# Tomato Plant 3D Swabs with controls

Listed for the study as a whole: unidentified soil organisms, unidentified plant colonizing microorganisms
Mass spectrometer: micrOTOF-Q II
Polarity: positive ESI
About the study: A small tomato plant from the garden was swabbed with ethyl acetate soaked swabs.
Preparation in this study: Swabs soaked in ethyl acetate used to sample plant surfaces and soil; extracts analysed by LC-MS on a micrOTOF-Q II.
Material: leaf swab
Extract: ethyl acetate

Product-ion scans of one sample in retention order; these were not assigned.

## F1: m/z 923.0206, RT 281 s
#|mass/charge|intensity
1|923.0109|10000
2|789.9947|6773
3|677.9825|5196
4|565.9661|3189
5|519.2681|2319
6|321.9299|2133
7|520.2612|1698
8|657.9930|1657
9|675.9857|1159
10|249.9203|1097

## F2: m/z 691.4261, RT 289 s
#|mass/charge|intensity
1|691.4182|10000
2|689.4416|421
3|519.2681|344
4|505.3293|322
5|447.2904|310

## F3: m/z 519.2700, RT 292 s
#|mass/charge|intensity
1|519.2640|10000
2|479.2695|8213
3|480.2744|4199
4|516.3400|1181
5|481.2680|924
6|307.1053|550
7|517.3563|538
8|458.3656|468
9|497.3235|363

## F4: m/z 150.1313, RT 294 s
#|mass/charge|intensity
1|150.1291|10000
2|135.1049|5312
3|134.0978|812
4|136.1077|619
5|120.0812|168

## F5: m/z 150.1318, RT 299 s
#|mass/charge|intensity
1|150.1301|10000
2|135.1058|4724
3|134.0966|942
4|136.1084|652
5|120.0834|189

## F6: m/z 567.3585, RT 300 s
#|mass/charge|intensity
1|567.3516|10000
2|363.2711|4678
3|565.4196|2939
4|277.1806|2222
5|327.1531|2025
6|482.3804|1720
7|291.1173|1290
8|120.9959|1129
9|279.2045|914
10|504.3596|914

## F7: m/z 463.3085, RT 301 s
#|mass/charge|intensity
1|463.3019|10000
2|351.1774|1544
3|352.1840|307
4|407.2394|220
5|353.1870|160
6|461.3205|104
7|460.3249|102
8|281.3150|68
9|408.2386|66
10|448.8082|65

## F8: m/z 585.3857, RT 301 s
#|mass/charge|intensity
1|583.3617|10000
2|219.1790|6051
3|401.2029|553
4|329.1753|503
5|519.2597|394
6|583.6427|394
7|203.1426|360
8|365.2623|352
9|247.0595|344
10|220.1828|335

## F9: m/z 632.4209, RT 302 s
#|mass/charge|intensity
1|630.4282|10000
2|477.3142|9209
3|563.3631|7048
4|629.4297|6936
5|277.1584|6595
6|522.3008|5912
7|629.1029|5912
8|266.1450|5799
9|516.3450|5799
10|573.3777|5799

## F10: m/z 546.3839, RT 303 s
#|mass/charge|intensity
1|546.3777|10000
2|544.3687|2883
3|489.3161|1332
4|377.1929|1252
5|165.0483|935
6|543.4105|887
7|432.2314|729
8|434.2542|713
9|437.2265|570
10|247.1042|539

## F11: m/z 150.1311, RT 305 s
#|mass/charge|intensity
1|150.1293|10000
2|135.1058|4580
3|136.1087|641
4|134.0975|617
5|120.0837|204

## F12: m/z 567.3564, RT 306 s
#|mass/charge|intensity
1|567.3551|10000
2|564.3568|3237
3|277.1844|1992
4|565.3674|1606
5|327.1671|1569
6|197.0851|1444
7|504.3289|1121
8|503.3234|922
9|451.2255|909
10|505.3175|784

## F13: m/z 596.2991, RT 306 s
#|mass/charge|intensity
1|596.2953|10000
2|593.3813|2084
3|592.4069|1516
4|552.3290|1466
5|497.2779|1450
6|594.3903|1067
7|537.3201|950
8|355.1508|900
9|197.0791|783
10|594.5711|733

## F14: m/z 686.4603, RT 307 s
#|mass/charge|intensity
1|686.4536|10000
2|150.1323|275
3|684.5869|236
4|683.4435|212
5|684.9097|200
6|305.0998|181
7|684.4227|181
8|537.3183|141
9|547.3805|141
10|643.4434|126

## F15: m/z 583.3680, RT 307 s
#|mass/charge|intensity
1|583.3647|10000
2|415.1812|278
3|277.1811|241
4|581.3216|222
5|539.3239|187
6|343.1549|176
7|401.1919|160
8|158.8109|100
9|329.1767|89
10|233.0079|85

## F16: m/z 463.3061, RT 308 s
#|mass/charge|intensity
1|463.2998|10000
2|351.1793|5830
3|139.0399|1366
4|329.2483|874
5|352.1854|765
6|460.3742|729
7|254.0621|710
8|423.2696|528
9|461.3572|492
10|421.3013|455

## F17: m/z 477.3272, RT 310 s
#|mass/charge|intensity
1|365.1953|10000
2|153.0563|2765
3|417.2993|1950
4|366.1984|1937
5|171.0681|916
6|305.1755|766
7|475.3342|605
8|253.0756|531
9|367.1962|386

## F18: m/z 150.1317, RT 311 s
#|mass/charge|intensity
1|150.1295|10000
2|135.1055|4856
3|134.0974|896
4|136.1097|641
5|120.0814|177

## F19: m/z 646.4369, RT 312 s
#|mass/charge|intensity
1|646.4327|10000
2|586.4125|4646
3|474.2865|2573
4|587.4094|1956
5|414.2600|1699
6|534.3002|1461
7|280.1560|1418
8|526.3865|1394
9|584.3890|1333
10|527.3957|1149

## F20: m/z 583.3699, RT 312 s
#|mass/charge|intensity
1|583.3632|10000
2|415.1710|544
3|401.2026|315
4|277.1848|281
5|416.1771|240
6|343.1518|194
7|485.2973|156
8|497.2745|135
9|579.3691|133
10|402.1937|98

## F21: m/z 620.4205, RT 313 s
#|mass/charge|intensity
1|620.4116|10000
2|617.4266|936
3|583.3476|774
4|150.1274|548
5|577.4091|505
6|289.1924|495
7|365.2015|473
8|581.4753|462
9|562.3954|430
10|300.2919|419

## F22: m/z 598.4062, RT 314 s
#|mass/charge|intensity
1|596.3356|10000
2|596.5841|9597
3|595.4822|7744
4|283.2643|6209
5|533.3259|4841
6|341.3572|4515
7|554.4818|3952
8|399.3543|3388
9|385.2773|3066
10|446.2278|2581

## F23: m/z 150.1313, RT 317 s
#|mass/charge|intensity
1|150.1298|10000
2|135.1055|5166
3|134.0968|809
4|136.1083|755

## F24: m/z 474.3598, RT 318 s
#|mass/charge|intensity
1|361.1897|10000
2|474.3558|10000
3|365.1931|7422
4|305.1360|6724
5|472.3725|3345
6|417.2788|2649
7|253.0695|2195
8|362.2122|2195
9|171.0703|1812
10|153.0562|1777

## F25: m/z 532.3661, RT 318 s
#|mass/charge|intensity
1|495.2918|10000
2|529.4239|4040
3|391.2841|2760
4|469.4144|2240
5|392.2917|2200
6|457.2825|2080
7|329.2474|1919
8|421.2512|1640
9|415.3455|1600
10|293.1370|1560

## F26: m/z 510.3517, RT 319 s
#|mass/charge|intensity
1|508.3527|10000
2|508.4865|9229
3|472.3349|8079
4|507.3367|6410
5|477.3508|4872
6|466.3105|4486
7|443.3697|4104

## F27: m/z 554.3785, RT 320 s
#|mass/charge|intensity
1|486.3532|10000
2|554.3762|4094
3|487.3639|2820
4|511.2995|1479
5|551.6237|1479
6|374.2317|1158
7|375.2310|1147
8|313.1770|1061
9|550.6299|922
10|551.4136|654

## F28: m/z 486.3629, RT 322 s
#|mass/charge|intensity
1|374.2294|10000
2|375.2358|2221
3|445.3260|1829
4|262.1065|1481
5|446.3337|1007
6|483.2973|907
7|376.2292|569
8|482.2871|447
9|263.1078|370
10|484.4814|310

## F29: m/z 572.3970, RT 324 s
#|mass/charge|intensity
1|572.3907|10000
2|150.1263|7676
3|460.2647|2495
4|512.3680|1859
5|400.2516|1583
6|317.1692|1428
7|570.4067|1377
8|248.1298|895
9|151.1344|878
10|569.4102|861

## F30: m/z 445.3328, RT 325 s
#|mass/charge|intensity
1|445.3301|10000
2|442.4091|1311
3|443.3403|1134
4|405.3096|766
5|425.3159|560

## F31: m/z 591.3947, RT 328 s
#|mass/charge|intensity
1|591.3864|10000
2|479.2604|2059
3|481.2752|1871
4|533.3764|1554
5|421.2573|621
6|589.4036|596
7|480.2710|571
8|213.0766|522
9|531.3686|497
10|535.3206|479

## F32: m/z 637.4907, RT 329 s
#|mass/charge|intensity
1|637.4836|10000
2|313.1837|8779
3|397.2785|7695
4|150.1285|6606
5|314.1872|2947
6|398.2774|1957
7|212.1250|1279
8|633.4210|1066
9|635.4307|1066
10|315.1826|1008

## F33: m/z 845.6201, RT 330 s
#|mass/charge|intensity
1|845.6120|10000
2|785.5826|4041
3|297.0957|2957
4|279.0856|2786
5|673.4594|2576
6|786.5918|2405
7|733.4846|2378
8|561.3370|2341
9|842.6476|1836
10|734.4922|1311

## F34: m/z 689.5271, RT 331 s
#|mass/charge|intensity
1|631.4167|10000
2|251.0936|8066
3|269.1044|5972
4|519.2914|3677
5|628.4514|2937
6|632.4223|2881
7|459.2705|2239
8|571.3930|2141
9|579.3112|2122
10|233.0861|1921

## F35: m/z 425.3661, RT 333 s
#|mass/charge|intensity
1|425.3598|10000
2|423.3270|4602

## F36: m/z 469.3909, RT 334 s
#|mass/charge|intensity
1|469.3848|10000
2|467.3790|1426
3|466.3820|604
4|314.1902|593
5|313.1957|489
6|429.3344|479
7|427.2878|291
8|401.3340|260

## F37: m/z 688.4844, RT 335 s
#|mass/charge|intensity
1|688.4747|10000
2|251.0935|3911
3|628.4567|2064
4|516.3267|1722
5|686.4659|1714
6|205.0885|1644
7|631.4238|1639
8|233.0868|1497
9|576.3494|1492
10|629.4661|956

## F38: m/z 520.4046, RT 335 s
#|mass/charge|intensity
1|250.1459|10000
2|296.1489|2666
3|278.1426|2487
4|191.1089|2061
5|408.2716|1993
6|517.3411|1825
7|251.1501|1232
8|190.1276|1108
9|279.1445|1075
10|518.3408|1008

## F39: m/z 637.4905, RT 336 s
#|mass/charge|intensity
1|313.1802|10000
2|397.2752|8223
3|637.4846|5684
4|635.4424|5176
5|398.2646|2893
6|315.1825|2234
7|314.1861|2183
8|523.3171|2183
9|615.5612|2081
10|635.5789|2030

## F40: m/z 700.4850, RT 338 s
#|mass/charge|intensity
1|320.1519|10000
2|640.4537|9501
3|528.3302|8835
4|641.4575|5258
5|588.3487|5009
6|416.2044|4850
7|274.1443|4624
8|246.1505|2625
9|529.3354|2625
10|256.1363|2432

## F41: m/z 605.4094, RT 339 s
#|mass/charge|intensity
1|605.4037|10000
2|602.4393|3210
3|493.2749|2512
4|545.3799|2502
5|433.2607|2206
6|225.0797|2080
7|603.4326|1367
8|490.3169|1332
9|546.3840|1085
10|150.1297|729

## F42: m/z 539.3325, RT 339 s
#|mass/charge|intensity
1|497.2811|10000
2|539.3286|2527
3|537.4151|1785
4|150.1304|1450
5|441.2221|1450
6|498.2799|1227
7|499.2885|1078
8|329.1891|911
9|535.4374|855
10|442.2072|725

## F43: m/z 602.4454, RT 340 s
#|mass/charge|intensity
1|490.3120|10000
2|600.4214|9729
3|545.3825|8097
4|433.2586|5398
5|493.2721|4638
6|225.0778|3041
7|488.3091|2812
8|491.3263|2775
9|150.1275|2661
10|378.1940|2281

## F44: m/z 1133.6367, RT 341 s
#|mass/charge|intensity
1|1133.6235|10000
2|1061.5629|1113
3|1062.5629|654
4|962.5101|512
5|890.4798|504
6|592.3063|414
7|691.3494|409
8|1089.5918|395
9|763.4088|363
10|1090.5883|325

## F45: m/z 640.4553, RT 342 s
#|mass/charge|intensity
1|640.4458|10000
2|637.5356|1528
3|350.2046|1234
4|127.1513|718
5|505.4239|718
6|636.4729|608
7|638.5252|589

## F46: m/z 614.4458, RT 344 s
#|mass/charge|intensity
1|614.4371|10000
2|502.3132|3257
3|503.3102|1392
4|390.1890|1166
5|504.3165|529
6|391.1946|518
7|558.3643|445
8|611.9135|406
9|610.5068|344
10|612.9158|293

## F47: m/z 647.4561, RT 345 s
#|mass/charge|intensity
1|647.4499|10000
2|535.3278|2463
3|212.1251|930
4|607.3796|900
5|645.3688|863
6|423.1971|499
7|517.3194|484
8|536.3280|484
9|608.3936|402
10|389.2241|365

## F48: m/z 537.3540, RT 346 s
#|mass/charge|intensity
1|299.1667|10000
2|313.1799|9058
3|534.3800|1208
4|314.1840|992
5|263.2054|954
6|300.1768|801
7|378.3044|725
8|535.4034|725
9|249.1834|623
10|266.1716|560

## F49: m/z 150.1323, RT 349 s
#|mass/charge|intensity
1|150.1300|10000
2|135.1060|5298
3|134.0972|788
4|136.1094|673
5|120.0833|163

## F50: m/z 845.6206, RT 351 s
#|mass/charge|intensity
1|845.6085|10000
2|279.0909|4788
3|297.0967|2073
4|786.5959|1637
5|561.3416|1418
6|785.5865|1357
7|673.4605|1176
8|233.0775|1140
9|674.4716|1140
10|150.1326|933

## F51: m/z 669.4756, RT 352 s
#|mass/charge|intensity
1|669.4723|10000
2|647.7772|626
3|667.5022|562
4|666.4871|499
5|537.1924|435
6|147.0828|372
7|647.4352|308

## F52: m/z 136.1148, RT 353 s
#|mass/charge|intensity
1|136.1141|10000
2|121.0899|3496
3|120.0811|1007
4|122.1037|532

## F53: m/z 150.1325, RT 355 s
#|mass/charge|intensity
1|150.1299|10000
2|135.1056|4978
3|136.1095|699
4|134.0972|671
5|120.0826|154

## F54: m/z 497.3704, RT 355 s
#|mass/charge|intensity
1|497.3662|10000
2|494.5606|1669
3|455.3519|759
4|495.3876|759
5|158.9686|641
6|226.9534|595
7|453.3601|502
8|329.1723|479
9|494.4532|432
10|495.5738|374

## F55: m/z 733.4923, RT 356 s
#|mass/charge|intensity
1|733.4853|10000
2|673.4625|2793
3|621.3627|1941
4|561.3414|1615
5|730.5237|1509
6|279.0916|1311
7|674.4702|1117
8|297.1001|1025
9|731.5325|780
10|449.2142|776

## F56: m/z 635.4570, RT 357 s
#|mass/charge|intensity
1|635.4500|10000
2|633.4418|4680
3|521.3068|2461
4|523.3210|1384
5|522.3119|850
6|409.1738|680
7|632.4531|632
8|524.3371|575
9|150.1290|470
10|632.9499|373

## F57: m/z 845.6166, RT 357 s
#|mass/charge|intensity
1|845.6141|10000
2|297.0992|7603
3|279.0882|6709
4|785.5869|4958
5|673.4666|3293
6|843.5582|2947
7|844.0556|2744
8|150.1322|2296
9|733.4919|1992
10|293.1841|1910

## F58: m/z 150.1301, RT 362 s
#|mass/charge|intensity
1|150.1293|10000
2|135.1047|4961
3|134.0978|946
4|136.1094|787

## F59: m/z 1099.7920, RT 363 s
#|mass/charge|intensity
1|553.3906|10000
2|313.1829|7100
3|554.3932|2629
4|314.1879|1376
5|569.3879|824
6|555.3910|677
7|570.3864|496
8|315.1846|481
9|263.2026|371

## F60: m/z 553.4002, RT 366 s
#|mass/charge|intensity
1|313.1827|10000
2|314.1862|1726
3|315.1808|469
4|263.2003|331
